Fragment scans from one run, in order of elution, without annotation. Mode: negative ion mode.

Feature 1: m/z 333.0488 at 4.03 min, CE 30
59.0147 (int. 82); 96.9574 (int. 502); 113.0264 (int. 228); 173.0160 (int. 212); 217.0043 (int. 395)
241.0025 (int. 999); 272.9457 (int. 354); 272.9619 (int. 177); 314.9666 (int. 95)

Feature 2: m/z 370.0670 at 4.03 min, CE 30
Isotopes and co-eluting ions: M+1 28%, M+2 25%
139.0342 (int. 780); 184.0582 (int. 673); 228.0425 (int. 999)

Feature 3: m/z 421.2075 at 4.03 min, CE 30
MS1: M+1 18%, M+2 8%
59.0191 (int. 329); 60.0175 (int. 100); 74.0251 (int. 111); 129.0195 (int. 146); 220.1057 (int. 64)
228.1051 (int. 194); 259.1403 (int. 138); 377.1701 (int. 166); 377.1862 (int. 999)

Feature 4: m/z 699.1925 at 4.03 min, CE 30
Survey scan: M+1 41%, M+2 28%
492.1652 (int. 126); 492.1797 (int. 818); 493.1707 (int. 63); 519.1488 (int. 388); 519.1741 (int. 65)
523.2139 (int. 65); 551.1921 (int. 999); 579.1578 (int. 887); 580.1235 (int. 68); 580.1552 (int. 820)
580.1776 (int. 547)

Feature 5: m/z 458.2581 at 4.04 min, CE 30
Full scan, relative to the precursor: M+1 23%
61.9881 (int. 55); 414.2346 (int. 999)

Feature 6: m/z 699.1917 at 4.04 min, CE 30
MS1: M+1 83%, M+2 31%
492.1804 (int. 696); 493.1816 (int. 373); 519.1553 (int. 434); 519.1805 (int. 358); 523.1915 (int. 51)
535.1400 (int. 207); 535.1676 (int. 156); 551.1727 (int. 369); 551.1973 (int. 263); 551.2109 (int. 316)
563.1520 (int. 213); 579.1225 (int. 216); 579.1495 (int. 809); 580.1644 (int. 999); 595.1830 (int. 164)

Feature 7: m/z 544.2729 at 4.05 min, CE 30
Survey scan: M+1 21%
88.0437 (int. 91); 425.9741 (int. 50); 455.8800 (int. 103); 501.2552 (int. 108); 519.2402 (int. 110)
522.2614 (int. 387); 522.7716 (int. 55); 525.2734 (int. 999)

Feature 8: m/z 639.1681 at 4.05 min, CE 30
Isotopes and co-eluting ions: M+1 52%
61.9876 (int. 57); 491.1726 (int. 193); 492.1827 (int. 999); 492.2228 (int. 32); 493.1822 (int. 161)
493.1968 (int. 129); 519.1571 (int. 165); 551.1825 (int. 239); 551.2050 (int. 68); 579.1409 (int. 105)
580.1602 (int. 315)

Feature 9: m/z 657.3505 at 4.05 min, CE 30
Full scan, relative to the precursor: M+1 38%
61.9890 (int. 849); 594.3506 (int. 999); 594.3715 (int. 928); 612.8358 (int. 290)

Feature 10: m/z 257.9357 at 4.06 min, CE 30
61.9893 (int. 433); 185.4427 (int. 999)

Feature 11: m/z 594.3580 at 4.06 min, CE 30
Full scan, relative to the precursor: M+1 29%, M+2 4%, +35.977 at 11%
128.0666 (int. 13); 182.0771 (int. 20); 279.1301 (int. 31); 295.1774 (int. 19); 296.1559 (int. 13)
340.2008 (int. 7); 369.2516 (int. 21); 384.2330 (int. 14); 411.2675 (int. 239); 426.2659 (int. 160)
426.3333 (int. 8); 440.2832 (int. 23); 550.3661 (int. 147); 576.3430 (int. 18); 576.3649 (int. 27)
594.3613 (int. 999)

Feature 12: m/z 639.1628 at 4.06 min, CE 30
71.0131 (int. 24); 492.1737 (int. 999); 519.1557 (int. 385); 551.1703 (int. 66); 580.1630 (int. 271)

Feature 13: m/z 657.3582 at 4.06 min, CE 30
61.9888 (int. 999); 426.2747 (int. 104); 594.3579 (int. 861); 594.4026 (int. 62)

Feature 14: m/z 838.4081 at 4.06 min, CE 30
794.3482 (int. 123); 838.3981 (int. 999)

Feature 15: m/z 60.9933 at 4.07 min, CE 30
42.9983 (int. 839); 60.9927 (int. 999)

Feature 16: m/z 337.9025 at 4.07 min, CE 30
59.0129 (int. 27); 116.9294 (int. 435); 196.9538 (int. 20); 248.9776 (int. 999)

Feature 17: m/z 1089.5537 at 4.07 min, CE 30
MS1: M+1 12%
61.9909 (int. 7); 1089.5565 (int. 999)

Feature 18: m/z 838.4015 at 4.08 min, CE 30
61.9887 (int. 7); 119.9442 (int. 6); 146.9685 (int. 10); 327.2376 (int. 7); 741.7126 (int. 11)
751.5435 (int. 40); 754.3492 (int. 15); 758.2836 (int. 19); 776.7088 (int. 15); 794.3388 (int. 9)
794.3657 (int. 93); 794.4058 (int. 8); 794.4332 (int. 12); 838.4022 (int. 999)

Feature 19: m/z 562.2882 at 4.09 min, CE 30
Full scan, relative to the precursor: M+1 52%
61.9880 (int. 56); 152.9994 (int. 23); 248.9840 (int. 63); 274.1568 (int. 93); 295.9793 (int. 32)
318.1387 (int. 112); 339.9158 (int. 85); 471.9557 (int. 279); 478.3718 (int. 60); 488.2314 (int. 101)
500.2357 (int. 102); 518.2611 (int. 999); 518.3052 (int. 83); 562.2916 (int. 187)

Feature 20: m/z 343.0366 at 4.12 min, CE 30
59.0141 (int. 641); 157.0352 (int. 62); 201.0255 (int. 999); 230.9521 (int. 27); 283.2618 (int. 89)
283.2747 (int. 59)

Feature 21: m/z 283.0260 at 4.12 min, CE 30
59.0143 (int. 23); 61.9889 (int. 999)

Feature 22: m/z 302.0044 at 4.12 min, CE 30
59.0144 (int. 971); 61.9889 (int. 559); 78.9188 (int. 701); 80.9153 (int. 710); 159.0146 (int. 996)
160.0142 (int. 999); 169.0184 (int. 411); 201.0284 (int. 896)

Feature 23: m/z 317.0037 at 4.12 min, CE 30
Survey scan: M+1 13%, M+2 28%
59.0144 (int. 435); 95.9748 (int. 111); 116.9307 (int. 449); 141.0095 (int. 45); 159.0169 (int. 999)
173.0105 (int. 447); 176.8926 (int. 100); 190.9396 (int. 52); 217.0036 (int. 667); 238.9707 (int. 292)
256.9767 (int. 333)

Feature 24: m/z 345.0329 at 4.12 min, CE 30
59.0153 (int. 797); 61.0219 (int. 44); 61.9876 (int. 88); 159.0305 (int. 424); 159.0385 (int. 212)
201.0286 (int. 557); 203.0258 (int. 999); 212.8979 (int. 245)

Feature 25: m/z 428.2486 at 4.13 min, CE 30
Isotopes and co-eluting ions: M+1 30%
59.0148 (int. 975); 61.9900 (int. 999); 214.1549 (int. 619)

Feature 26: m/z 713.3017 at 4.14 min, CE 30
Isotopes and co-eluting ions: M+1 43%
59.0156 (int. 51); 171.0079 (int. 98); 485.2617 (int. 256); 713.2944 (int. 999)

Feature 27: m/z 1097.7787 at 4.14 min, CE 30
1094.2875 (int. 22); 1097.7875 (int. 999)

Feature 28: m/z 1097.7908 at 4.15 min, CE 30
1097.6520 (int. 22); 1097.7904 (int. 999)

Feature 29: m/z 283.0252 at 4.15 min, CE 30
59.0152 (int. 116); 61.9898 (int. 999); 157.0389 (int. 56); 201.0233 (int. 38)

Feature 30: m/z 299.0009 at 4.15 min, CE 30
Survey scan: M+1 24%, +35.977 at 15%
59.0154 (int. 999); 173.0171 (int. 584); 198.9979 (int. 330); 201.0212 (int. 66); 217.0030 (int. 585)
217.0154 (int. 207); 219.0730 (int. 208); 223.0268 (int. 419)

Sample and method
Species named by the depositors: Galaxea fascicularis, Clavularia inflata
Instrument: ABI Sciex 6600 TripleTOF
Time: 72 h
Method: HILIC, negative mode
Treatment: control (27 °C)
Material: whole coral holobiont
Run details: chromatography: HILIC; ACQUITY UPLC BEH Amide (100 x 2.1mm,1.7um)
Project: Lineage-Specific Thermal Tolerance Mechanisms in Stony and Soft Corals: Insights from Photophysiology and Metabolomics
